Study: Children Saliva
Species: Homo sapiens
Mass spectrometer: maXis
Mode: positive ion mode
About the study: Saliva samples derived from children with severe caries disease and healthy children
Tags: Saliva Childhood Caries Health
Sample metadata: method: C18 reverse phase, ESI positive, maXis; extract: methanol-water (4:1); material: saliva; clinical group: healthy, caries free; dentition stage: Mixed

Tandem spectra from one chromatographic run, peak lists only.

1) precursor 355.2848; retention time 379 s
# m/z	intensità
101.0621	0.208
107.0691	0.161
129.0719	0.270
155.1262	0.140
265.0691	0.201
273.0712	0.280
286.9762	0.100
289.0845	0.111
298.1742	0.178
313.1769	0.156
313.2017	0.201
313.2936	0.092
320.0447	0.190
322.8655	0.045
330.8783	0.095
331.3022	1.000
336.3135	0.130
340.2025	0.130
353.3118	0.201

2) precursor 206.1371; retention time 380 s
# m/z	intensità
105.8556	0.039
170.1148	0.192
172.0464	0.271
206.1380	1.000

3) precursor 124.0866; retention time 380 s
# m/z	intensità
79.0560	0.084
124.0867	1.000

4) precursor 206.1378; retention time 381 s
# m/z	intensità
122.0703	0.802
184.9675	0.908
186.9570	0.881
188.1285	1.000

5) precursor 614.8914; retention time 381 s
# m/z	intensità
123.1152	0.227
177.1089	0.935
178.1098	0.465
205.1643	0.298
239.1211	0.288
247.2017	0.344
272.1571	0.364
291.2271	0.328
297.1739	0.278
313.1787	0.354
319.2346	1.000
326.2751	0.389
331.2206	0.384
346.8804	0.268
353.1973	0.237
367.1937	0.313
386.2416	0.591
407.1980	0.545
408.1905	0.252
419.2154	0.359
451.2219	0.333
456.1738	0.237
469.2971	0.298
483.9341	0.268
513.0720	0.242
548.3306	0.348
551.3719	0.242
569.0563	0.525
575.4629	0.263
583.4174	0.495
584.8611	0.258
593.3427	0.252
599.4180	0.273
604.4018	0.359
606.3705	0.354
607.8759	0.328

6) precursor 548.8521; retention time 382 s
# m/z	intensità
89.0726	0.569
102.0723	0.446
133.0883	0.877
187.0208	0.600
207.0599	0.385
229.1291	0.539
235.1675	0.516
281.2508	0.516
291.2348	0.523
315.1757	0.461
317.0215	0.392
319.2211	0.685
322.2550	0.600
342.9293	0.769
359.0440	0.408
371.1577	0.516
392.3414	0.492
394.7697	0.438
403.9589	0.608
418.2310	0.623
428.6920	0.546
448.7405	0.562
477.2610	0.508
485.0737	0.392
490.9297	0.531
511.9371	0.500
519.1591	0.408
520.3438	0.477
527.9903	0.584
530.2437	0.669
530.3535	0.400
537.4797	0.754
539.0110	1.000
543.9615	0.738
546.3635	0.584
547.3234	0.584

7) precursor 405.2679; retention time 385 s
# m/z	intensità
95.0488	0.211
97.0647	0.438
101.0696	0.209
115.0751	0.453
120.9945	0.381
121.9943	0.166
129.0313	0.215
131.0322	0.116
143.0269	0.132
147.0454	0.451
149.0205	0.088
173.0631	0.063
183.0508	0.371
184.0709	0.243
201.0629	0.095
205.0994	0.078
207.1292	0.110
248.8924	0.043
280.7402	0.035
345.2501	0.097
347.2175	0.140
361.1973	0.106
369.2445	0.134
381.1895	0.131
387.1234	0.104
387.2530	1.000
387.3404	0.147
388.2467	0.056
388.2785	0.110
389.2624	0.142
403.3051	0.093
405.2712	0.601

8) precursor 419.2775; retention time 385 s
# m/z	intensità
123.1138	0.065
151.0793	0.057
177.0885	0.052
206.9984	0.046
244.9042	0.044
248.0113	0.039
293.1381	0.015
313.2145	0.036
337.2276	0.032
341.1370	0.036
379.1367	0.025
380.1414	0.032
382.3025	0.031
394.1906	0.043
401.2334	0.034
419.2751	1.000

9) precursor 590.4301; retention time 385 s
# m/z	intensità
109.0666	0.134
209.0760	0.229
223.1700	0.172
226.1043	0.177
239.1083	0.167
241.2149	0.177
247.2114	0.112
248.2120	0.139
261.0347	0.154
265.1570	0.154
289.2169	0.122
289.2501	0.219
291.2545	0.261
298.2387	0.127
307.2315	0.147
324.2498	0.214
327.1990	0.127
328.2006	0.134
329.1945	0.129
333.2354	0.184
336.1052	0.149
345.1015	0.162
386.9568	0.149
468.3149	0.162
482.0218	0.179
510.3030	0.197
533.0642	0.179
570.3550	0.119
573.3273	0.124
573.3989	0.336
574.4163	0.157
575.4222	0.172
576.4059	0.167
582.3848	0.187
587.3688	0.124
590.4323	1.000

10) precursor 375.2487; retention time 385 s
# m/z	intensità
85.0286	0.053
123.8818	0.014
177.0918	0.036
249.1067	0.030
253.7675	0.012
291.1972	0.035
292.2166	0.046
297.2384	0.037
299.2143	0.040
303.2212	0.037
315.1062	0.035
332.9691	0.037
335.1798	0.105
351.9276	0.035
373.2055	0.043
373.2361	0.038
375.2496	1.000

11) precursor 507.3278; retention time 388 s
# m/z	intensità
166.0977	0.084
234.9844	0.068
236.9837	0.092
239.0055	0.074
261.0526	0.063
262.9615	0.053
283.0890	0.092
293.1129	0.107
300.0311	0.041
320.9126	0.097
331.0340	0.085
361.1844	0.064
366.2122	0.047
407.2466	0.065
411.2241	0.083
436.0343	0.074
436.2875	0.091
440.1435	0.073
445.2902	0.049
460.1621	0.060
464.1490	0.085
464.2653	0.015
465.1561	0.146
466.2269	0.122
467.1510	0.083
467.4606	0.026
468.7383	0.018
481.1984	0.064
483.1385	0.067
484.0833	0.072
505.3718	0.079
507.3276	1.000

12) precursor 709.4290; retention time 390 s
# m/z	intensità
128.9944	0.335
230.1133	0.157
243.0099	0.151
263.1985	0.128
279.0132	0.135
282.2160	0.135
293.1826	0.126
300.1873	0.120
312.1732	0.248
313.1777	0.296
314.1804	0.159
327.1917	0.073
343.2040	0.122
361.2567	0.130
363.2872	0.114
366.2078	0.849
367.2055	0.298
369.2035	1.000
370.2073	0.087
370.2539	0.106
383.2315	0.106
385.2369	0.128
395.1594	0.118
423.1756	0.131
447.1511	0.118
447.2475	0.085
458.1905	0.110
461.2698	0.197
464.0998	0.159
499.0630	0.130
537.4896	0.133
543.5640	0.139
551.2932	0.079
558.3020	0.159
687.3918	0.193
694.4719	0.180

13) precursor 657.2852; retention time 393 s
# m/z	intensità
163.0355	0.035
187.0190	0.041
189.0423	0.042
200.0101	0.035
223.1726	0.022
240.0553	0.058
268.0487	0.061
269.0424	0.033
270.0478	0.028
286.0560	0.459
287.0527	0.059
288.0567	0.026
337.0888	0.023
351.1477	0.023
356.2500	0.031
359.2282	0.028
371.1562	0.028
429.1873	0.034
433.1060	0.022
443.2471	0.024
454.2448	1.000
455.2425	0.310
456.2501	0.056
457.2332	0.041
458.3093	0.027
477.0806	0.020
481.2079	0.030
531.2297	0.033
569.5935	0.023
571.9927	0.021
616.1118	0.024
629.1223	0.033
637.1043	0.025
655.3426	0.023

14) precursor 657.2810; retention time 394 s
# m/z	intensità
161.1145	0.130
233.1629	0.189
268.0371	0.235
269.0540	0.183
286.0621	0.332
287.0587	0.158
296.1538	0.088
305.2425	0.125
308.7504	0.072
315.2275	0.117
319.7651	0.106
321.0887	0.075
321.2357	0.114
329.1934	0.075
342.2435	0.117
348.8312	0.090
351.1616	0.167
353.1688	0.172
356.1968	0.169
371.8627	0.128
380.9431	0.117
381.2417	0.112
385.2112	0.095
392.9763	0.112
425.0656	0.103
454.2423	1.000
455.2492	0.349
456.1905	0.194
456.2508	0.158
470.2073	0.125
488.0788	0.114
555.3054	0.119
559.3666	0.139
579.0737	0.152
654.3051	0.068
655.2891	0.128

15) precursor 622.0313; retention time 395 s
# m/z	intensità
229.9315	0.029
239.9419	0.025
245.9429	0.028
254.9144	0.031
295.1824	0.027
297.8423	0.044
317.1680	0.030
318.0746	0.025
321.1904	0.025
321.2403	1.000
321.3445	0.026
322.2408	0.161
323.2392	0.043
324.2148	0.028
331.9581	0.030
333.9395	0.030
341.1739	0.026
341.2475	0.030
353.9536	0.034
370.2379	0.031
372.1435	0.031
377.2042	0.024
416.9800	0.025
418.1877	0.027
475.9902	0.042
510.1812	0.034
536.1987	0.029
539.9981	0.027
558.0400	0.027
583.3925	0.025
607.3847	0.024
619.4227	0.040
619.4661	0.026
620.3158	0.035
620.4781	0.028
622.0294	0.583

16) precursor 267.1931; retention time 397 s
# m/z	intensità
109.0956	0.135
111.0793	0.100
115.0105	0.037
173.9898	0.057
178.0047	0.055
191.1912	0.048
198.1044	0.046
220.9049	0.068
221.0489	0.055
223.2034	0.090
226.2789	0.049
234.1250	0.076
249.2558	0.086
265.2526	0.050
267.1932	1.000

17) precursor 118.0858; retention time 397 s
# m/z	intensità
96.5146	0.099
118.0846	1.000

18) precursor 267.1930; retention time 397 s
# m/z	intensità
82.0771	0.106
83.0844	0.095
97.0060	0.098
99.0095	0.111
123.1186	0.046
139.1148	0.073
158.1618	0.077
169.0817	0.096
183.1771	0.092
184.8876	0.023
185.1561	0.127
226.1015	0.101
267.1927	1.000

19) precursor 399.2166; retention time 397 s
# m/z	intensità
97.0664	0.322
125.0192	0.393
159.0074	0.769
161.0038	0.183
169.2037	0.183
191.1772	0.173
200.0387	0.156
211.0560	0.173
212.1551	0.230
240.0967	0.217
263.1987	0.244
297.1969	0.268
303.2427	0.186
304.2353	0.227
311.2948	1.000
311.9249	0.119
312.3015	0.247
313.0042	0.115
313.1797	0.776
314.1866	0.176
356.0306	0.156
357.1939	0.193
361.3090	0.291
365.3369	0.176
383.2874	0.085
397.3200	0.529

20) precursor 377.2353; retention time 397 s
# m/z	intensità
87.0442	0.123
105.0011	0.374
106.8712	0.084
119.0150	1.000
125.0060	0.125
139.0002	0.118
158.0084	0.135
162.0116	0.164
165.1264	0.036
177.0851	0.118
191.0244	0.176
191.0444	0.198
193.0457	0.202
193.0825	0.075
194.0273	0.183
195.1209	0.108
209.0511	0.243
210.0499	0.209
236.8783	0.101
241.2112	0.279
249.1846	0.093
257.2446	0.050
290.1122	0.123
291.1979	0.277
292.2103	0.080
308.1617	0.099
333.2928	0.136
337.2025	0.279
343.2231	0.138
345.2004	0.088
355.2164	0.179
359.2198	0.127
359.2588	0.097
363.3184	0.179
375.2839	0.136
377.2314	0.985

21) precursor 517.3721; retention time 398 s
# m/z	intensità
123.1165	0.076
163.1061	0.073
180.9731	0.064
252.0545	0.093
255.0678	0.082
261.2198	0.085
275.7439	0.028
276.2329	0.083
280.9989	0.012
286.2404	0.039
287.1352	0.050
299.1375	0.059
304.0930	0.066
321.0199	0.047
328.1811	0.089
330.0005	0.018
341.2042	0.048
347.1903	0.087
363.0135	0.054
375.3077	0.043
376.2821	0.033
380.1735	0.034
395.7202	0.098
441.1259	0.088
450.9568	0.074
454.0139	0.058
460.3205	0.044
462.1756	0.025
474.3203	0.095
479.1584	0.072
481.2095	0.049
498.1333	0.040
499.3472	0.036
515.1558	0.064
515.2592	0.048
517.3723	1.000

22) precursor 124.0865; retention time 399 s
# m/z	intensità
115.9649	0.122
124.0862	1.000

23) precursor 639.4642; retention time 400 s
# m/z	intensità
142.1083	0.101
178.0933	0.129
212.9437	0.112
233.1124	0.132
234.9602	0.092
240.1987	0.056
259.0354	0.098
278.8689	0.110
291.2270	0.081
299.0627	0.115
310.2983	0.071
313.1688	0.081
321.2411	0.084
322.2312	0.070
333.2627	0.123
341.2135	1.000
342.1087	0.054
342.2144	0.099
343.1957	0.141
343.2712	0.118
364.2867	0.104
369.2037	0.106
379.2116	0.130
385.2808	0.163
388.2473	0.084
397.1357	0.071
417.2165	0.087
437.2175	0.068
491.0024	0.101
508.3147	0.118
517.4417	0.112
586.2653	0.071
600.0515	0.057
618.0393	0.121
619.2798	0.082
637.3128	0.087

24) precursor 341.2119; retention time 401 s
# m/z	intensità
123.1182	0.099
167.0296	0.103
183.0598	0.095
235.2335	0.075
240.1962	0.021
275.1356	0.081
281.1670	0.092
281.2072	1.000
282.2144	0.313
283.0739	0.092
283.1818	0.073
283.2146	0.291
314.1924	0.065
325.2555	0.062
339.2183	0.081
339.2826	0.075
341.2073	0.517

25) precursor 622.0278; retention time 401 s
# m/z	intensità
200.9415	0.053
206.9636	0.059
208.1015	0.051
219.0308	0.066
223.0192	0.060
225.9370	0.052
232.9676	0.046
234.9377	0.076
270.9213	0.055
273.0778	0.049
281.2065	0.047
290.9322	0.098
292.9247	0.048
314.9470	0.056
316.1896	0.055
330.0071	0.076
333.2493	0.050
343.2171	0.049
349.9593	0.048
361.2659	0.059
362.2282	0.059
363.2749	0.050
365.2467	0.069
395.0151	0.074
457.1088	0.056
471.1918	0.051
482.3876	0.042
540.0231	0.056
558.0066	0.045
573.3591	0.047
575.3668	0.075
605.2273	0.075
619.2996	0.259
620.3074	0.092
620.4498	0.059
622.0293	1.000

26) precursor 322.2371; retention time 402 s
# m/z	intensità
112.0486	0.038
154.0474	0.322
155.0082	0.055
189.1608	0.061
251.0412	0.057
267.0011	0.055
279.8123	0.045
281.2069	1.000
282.2127	0.051
298.1739	0.069
306.2442	0.078
318.7718	0.036
322.2402	0.605

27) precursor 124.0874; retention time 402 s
# m/z	intensità
124.0349	0.045
124.0872	1.000
124.1240	0.119

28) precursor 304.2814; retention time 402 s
# m/z	intensità
110.0848	0.974
133.0066	0.896
146.9557	0.754
155.9786	0.922
181.1526	0.623
187.1466	0.948
195.0974	1.000
232.9180	0.182
264.1942	0.870
302.1563	0.377
302.2701	0.610

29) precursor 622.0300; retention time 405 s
# m/z	intensità
223.9321	0.071
236.1991	0.076
247.9705	0.094
267.9411	0.073
268.2626	0.062
270.9251	0.126
275.9288	0.060
291.0501	0.062
292.9664	0.078
301.1320	0.096
301.1905	0.073
302.2427	0.119
303.2049	0.071
304.1855	0.068
305.2237	0.070
311.9514	0.079
312.9315	0.064
329.9738	0.076
332.9583	0.112
343.1929	0.994
344.2003	0.362
345.1930	0.107
347.1632	0.070
393.9774	0.074
395.9679	0.076
397.8360	0.060
440.8974	0.070
456.0077	0.082
459.2503	0.081
478.0487	0.061
492.1733	0.070
494.0091	0.082
536.3915	0.069
557.9666	0.060
563.3601	0.068
622.0274	1.000

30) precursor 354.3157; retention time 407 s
# m/z	intensità
95.0150	0.140
99.0635	0.163
113.1302	0.171
121.0994	0.115
123.1113	0.190
125.1321	0.184
226.8780	0.136
227.1049	0.161
241.0885	0.066
256.0019	0.150
285.1654	0.138
298.0403	0.126
307.2059	0.136
313.2107	0.085
313.2924	0.212
331.2406	0.050
331.3067	1.000
333.2871	0.126
335.2960	0.157
336.3135	0.068
337.1299	0.095
354.3165	0.377
